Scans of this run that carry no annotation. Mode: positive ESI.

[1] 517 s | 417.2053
297.1631, 643 | 298.1662, 185 | 299.1619, 304 | 300.1667, 58 | 325.1587, 156 | 343.1676, 213 | 344.1710, 91 | 345.1674, 140 | 399.1943, 119 | 417.2082, 1000

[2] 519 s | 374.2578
109.1027, 288 | 112.0275, 279 | 135.1155, 239 | 161.1293, 389 | 245.2263, 557 | 263.2376, 1000 | 264.2403, 294 | 337.2743, 525 | 338.2729, 248 | 372.2496, 703

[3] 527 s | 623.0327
234.9830, 256 | 393.9836, 450 | 413.9796, 511 | 455.9872, 546 | 457.9876, 305 | 475.9954, 279 | 477.9971, 393 | 540.0037, 595 | 558.0201, 485 | 623.0284, 1000

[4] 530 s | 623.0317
309.9503, 251 | 331.9530, 264 | 393.9710, 695 | 415.9769, 305 | 455.9870, 393 | 475.9960, 241 | 477.9837, 1000 | 539.9996, 715 | 558.0185, 288 | 623.0292, 990

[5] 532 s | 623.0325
341.1411, 601 | 342.1494, 427 | 343.1418, 1000 | 344.1434, 393 | 345.1418, 461 | 349.9588, 352 | 393.9717, 539 | 413.9794, 362 | 455.9814, 443 | 623.0308, 742

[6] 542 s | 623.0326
245.9357, 229 | 274.9318, 268 | 331.9519, 245 | 352.0262, 245 | 393.9725, 406 | 413.9710, 270 | 455.9849, 322 | 477.9908, 347 | 539.9988, 504 | 623.0318, 1000

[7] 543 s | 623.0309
292.9218, 378 | 311.9535, 428 | 331.9544, 389 | 353.9568, 385 | 393.9721, 309 | 415.9711, 584 | 455.9865, 305 | 475.9943, 493 | 540.0062, 771 | 623.0291, 1000

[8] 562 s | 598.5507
182.1567, 80 | 200.1650, 1000 | 201.1685, 131 | 271.2379, 61 | 288.2563, 31 | 382.3655, 126 | 383.3683, 39 | 439.4181, 48 | 456.4506, 29 | 598.5504, 735

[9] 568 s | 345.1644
149.0001, 71 | 151.0001, 109 | 215.0862, 104 | 241.0963, 99 | 297.1648, 323 | 298.1671, 223 | 299.1620, 168 | 325.1584, 167 | 343.1697, 1000 | 345.1673, 768

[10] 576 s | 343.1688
173.0396, 54 | 187.0532, 67 | 189.0516, 77 | 227.0849, 67 | 297.1646, 298 | 298.1684, 56 | 299.1630, 100 | 325.1574, 88 | 327.1577, 71 | 343.1696, 1000

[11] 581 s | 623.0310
331.9550, 361 | 333.9535, 379 | 393.9727, 599 | 455.9825, 833 | 457.9754, 410 | 475.9892, 925 | 477.9844, 410 | 540.0066, 982 | 558.0291, 427 | 623.0363, 1000

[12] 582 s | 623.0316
245.9386, 511 | 247.9319, 476 | 289.9365, 424 | 393.9678, 380 | 413.9789, 528 | 477.9905, 332 | 540.0067, 742 | 541.0081, 371 | 558.0215, 742 | 623.0285, 1000

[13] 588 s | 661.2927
340.2934, 36 | 659.2861, 1000 | 659.4457, 38 | 661.2938, 133

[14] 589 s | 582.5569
155.0110, 72 | 184.1697, 1000 | 185.1721, 132 | 255.2431, 101 | 382.3661, 135 | 397.3662, 247 | 398.3654, 103 | 456.4471, 81 | 565.3630, 70 | 582.5578, 793

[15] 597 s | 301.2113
123.1146, 37 | 173.1538, 57 | 239.2338, 101 | 240.2408, 157 | 257.2473, 184 | 258.2516, 1000 | 259.2523, 198 | 275.2584, 70 | 276.2620, 183 | 301.2106, 349

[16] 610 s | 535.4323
252.2665, 113 | 264.2690, 1000 | 282.2800, 84 | 490.4979, 55 | 502.4989, 66 | 520.5091, 309 | 521.5115, 57 | 535.4324, 104

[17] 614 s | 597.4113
184.1674, 73 | 221.1503, 73 | 242.2839, 59 | 313.2776, 99 | 339.2874, 53 | 576.5631, 77 | 577.5342, 62 | 578.5073, 56 | 595.5464, 304 | 597.4114, 1000

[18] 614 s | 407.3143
360.3221, 58 | 407.3122, 1000

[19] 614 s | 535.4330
236.2387, 70 | 252.2689, 129 | 264.2690, 1000 | 265.2685, 137 | 282.2777, 176 | 502.4982, 92 | 520.5073, 682 | 521.5089, 133 | 533.4218, 85 | 535.4302, 431

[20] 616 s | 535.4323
252.2693, 70 | 256.2613, 67 | 264.2677, 1000 | 282.2791, 128 | 283.2778, 50 | 502.4974, 109 | 520.5093, 535 | 521.5093, 109 | 532.3990, 61 | 535.4351, 301

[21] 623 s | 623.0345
269.9389, 289 | 331.9755, 258 | 373.9722, 270 | 413.9741, 327 | 455.9895, 388 | 475.9950, 289 | 477.9842, 315 | 540.0040, 1000 | 623.0290, 791

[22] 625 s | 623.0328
264.2650, 524 | 274.0898, 245 | 331.9501, 348 | 339.2916, 276 | 415.9768, 290 | 477.9922, 352 | 540.0101, 776 | 541.0156, 317 | 558.0102, 272 | 623.0318, 1000

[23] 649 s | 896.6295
264.2690, 139 | 272.2578, 69 | 282.2792, 385 | 300.2893, 179 | 536.5013, 101 | 554.5131, 291 | 555.5151, 177 | 572.5249, 1000 | 573.5278, 355 | 574.5301, 106

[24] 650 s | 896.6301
264.2679, 146 | 282.2791, 362 | 300.2906, 171 | 301.2910, 68 | 536.5032, 115 | 554.5137, 322 | 555.5161, 171 | 572.5249, 1000 | 573.5275, 434 | 574.5287, 73

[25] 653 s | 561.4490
207.1796, 73 | 256.1307, 103 | 262.2599, 54 | 264.2707, 78 | 265.2748, 58 | 282.2841, 71 | 528.5042, 64 | 546.5243, 85 | 561.4484, 1000

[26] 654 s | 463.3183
463.3182, 1000

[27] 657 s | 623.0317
331.9556, 358 | 351.9518, 398 | 393.9722, 530 | 413.9720, 462 | 455.9870, 444 | 475.9923, 605 | 477.9893, 500 | 540.0009, 476 | 558.0181, 707 | 623.0339, 1000

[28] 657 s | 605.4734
433.2434, 90 | 459.2131, 80 | 460.2244, 120 | 461.2383, 189 | 462.2398, 107 | 547.2720, 1000 | 548.2714, 503 | 578.2519, 83 | 602.5054, 104 | 603.4127, 115

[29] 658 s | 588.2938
229.1320, 32 | 273.1223, 40 | 273.1588, 34 | 288.1469, 212 | 289.1501, 48 | 299.1393, 82 | 301.1552, 1000 | 302.1579, 195 | 586.2770, 45 | 588.2933, 225

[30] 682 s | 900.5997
605.2345, 49 | 900.6008, 1000

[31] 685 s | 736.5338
184.0737, 70 | 264.2689, 59 | 282.2794, 76 | 300.2830, 55 | 482.3083, 52 | 554.5156, 45 | 555.5273, 51 | 572.5242, 138 | 573.5293, 106 | 736.5339, 1000

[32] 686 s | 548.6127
298.3488, 920 | 299.3542, 329 | 548.6114, 1000

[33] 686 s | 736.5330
184.0754, 117 | 264.2698, 70 | 313.2729, 72 | 482.2947, 58 | 536.5151, 45 | 572.5208, 145 | 573.5274, 58 | 734.5104, 53 | 736.5325, 1000

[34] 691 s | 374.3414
107.0525, 44 | 372.3666, 105 | 374.3418, 1000

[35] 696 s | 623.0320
236.2430, 521 | 264.2687, 1000 | 455.9889, 329 | 477.9831, 298 | 540.0062, 589 | 558.0051, 242 | 586.6048, 262 | 604.5975, 324 | 605.6075, 389 | 623.0307, 881

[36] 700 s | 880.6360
266.2843, 165 | 272.2629, 108 | 284.2941, 177 | 520.5111, 74 | 538.5199, 503 | 539.5228, 220 | 556.5319, 1000 | 557.5351, 375 | 558.5361, 103 | 718.5798, 88

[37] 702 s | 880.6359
266.2831, 252 | 272.2578, 189 | 284.2938, 280 | 285.2981, 81 | 302.3032, 95 | 538.5195, 769 | 539.5212, 246 | 556.5296, 1000 | 557.5320, 302 | 558.5349, 86

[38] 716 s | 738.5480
124.9983, 29 | 184.0724, 117 | 291.2271, 20 | 484.3233, 27 | 734.5591, 36 | 735.4617, 39 | 735.5661, 57 | 736.6476, 48 | 738.5491, 1000

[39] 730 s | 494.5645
270.3131, 53 | 494.5651, 1000

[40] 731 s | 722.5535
722.5540, 1000

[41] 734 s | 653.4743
133.1220, 49 | 317.2091, 210 | 318.2129, 38 | 335.2500, 62 | 337.2729, 39 | 373.2346, 51 | 635.4931, 38 | 650.4725, 64 | 650.6426, 73 | 653.4736, 1000

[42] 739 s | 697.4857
166.0994, 66 | 175.1449, 69 | 243.0861, 81 | 412.2823, 99 | 414.3003, 286 | 415.3023, 170 | 416.3128, 67 | 469.2771, 217 | 470.2791, 79 | 697.4844, 1000

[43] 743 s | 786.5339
123.0934, 145 | 124.0867, 1000 | 125.0857, 156 | 126.0622, 29 | 126.0895, 34 | 664.4498, 40 | 786.5344, 42

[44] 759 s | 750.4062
144.0773, 61 | 397.2609, 95 | 578.5019, 81 | 693.3579, 69 | 694.3483, 72 | 695.3589, 62 | 709.3807, 1000 | 710.3834, 539 | 711.3823, 508 | 712.3828, 250

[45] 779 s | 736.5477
184.0722, 125 | 189.1671, 55 | 414.3006, 51 | 454.2937, 138 | 455.3027, 67 | 718.5325, 79 | 733.6491, 47 | 734.5228, 69 | 734.5727, 50 | 736.5483, 1000

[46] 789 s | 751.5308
211.2155, 71 | 243.0823, 69 | 247.2467, 66 | 285.2477, 95 | 286.2454, 50 | 469.2747, 74 | 470.2809, 69 | 523.3289, 70 | 524.3280, 41 | 751.5297, 1000

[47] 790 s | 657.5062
321.2410, 65 | 357.2773, 56 | 377.2576, 71 | 589.4777, 56 | 590.4752, 58 | 592.5272, 97 | 655.4836, 46 | 657.5054, 1000

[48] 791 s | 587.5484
585.5317, 60 | 587.5480, 1000

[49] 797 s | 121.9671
103.9561, 504 | 105.9536, 559 | 107.0608, 94 | 121.9664, 1000

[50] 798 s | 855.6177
313.2711, 75 | 314.2784, 105 | 333.2976, 69 | 475.2856, 46 | 515.3185, 350 | 516.3245, 67 | 763.5736, 90 | 851.5269, 72 | 855.6201, 1000

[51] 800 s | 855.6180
313.2776, 49 | 314.2726, 45 | 332.2871, 39 | 515.3170, 360 | 516.3203, 51 | 541.3381, 53 | 852.5372, 44 | 855.6180, 1000

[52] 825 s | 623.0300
292.9279, 255 | 332.9559, 249 | 351.9607, 262 | 393.9700, 291 | 395.9647, 366 | 413.9721, 374 | 477.9830, 377 | 540.0082, 449 | 558.0085, 414 | 623.0281, 1000

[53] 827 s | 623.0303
353.9614, 256 | 371.9739, 277 | 393.9713, 285 | 415.9727, 384 | 455.9872, 331 | 475.9929, 269 | 477.9927, 660 | 540.0032, 846 | 558.0139, 491 | 623.0298, 1000

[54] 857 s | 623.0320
245.9367, 225 | 289.9454, 289 | 331.9530, 250 | 393.9683, 350 | 455.9841, 256 | 475.9919, 268 | 477.9893, 484 | 540.0055, 1000 | 558.0192, 330 | 623.0305, 860

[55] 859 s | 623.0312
289.9403, 245 | 331.9557, 268 | 393.9713, 263 | 413.9743, 327 | 455.9877, 255 | 475.9862, 320 | 477.9899, 276 | 540.0076, 795 | 558.0182, 170 | 623.0297, 1000

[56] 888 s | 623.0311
331.9528, 276 | 351.9546, 267 | 415.9699, 270 | 455.9902, 459 | 457.9837, 285 | 475.9952, 368 | 477.9895, 406 | 540.0053, 1000 | 558.0182, 346 | 623.0320, 712

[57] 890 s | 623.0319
331.9513, 792 | 393.9710, 735 | 413.9772, 414 | 415.9735, 333 | 455.9864, 393 | 475.9924, 454 | 477.9901, 391 | 540.0012, 1000 | 558.0167, 482 | 623.0336, 724

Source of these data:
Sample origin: Homo sapiens
MS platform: maXis
Study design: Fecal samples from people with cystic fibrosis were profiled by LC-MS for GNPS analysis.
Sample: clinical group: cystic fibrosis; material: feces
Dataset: CF Fecal study
Repository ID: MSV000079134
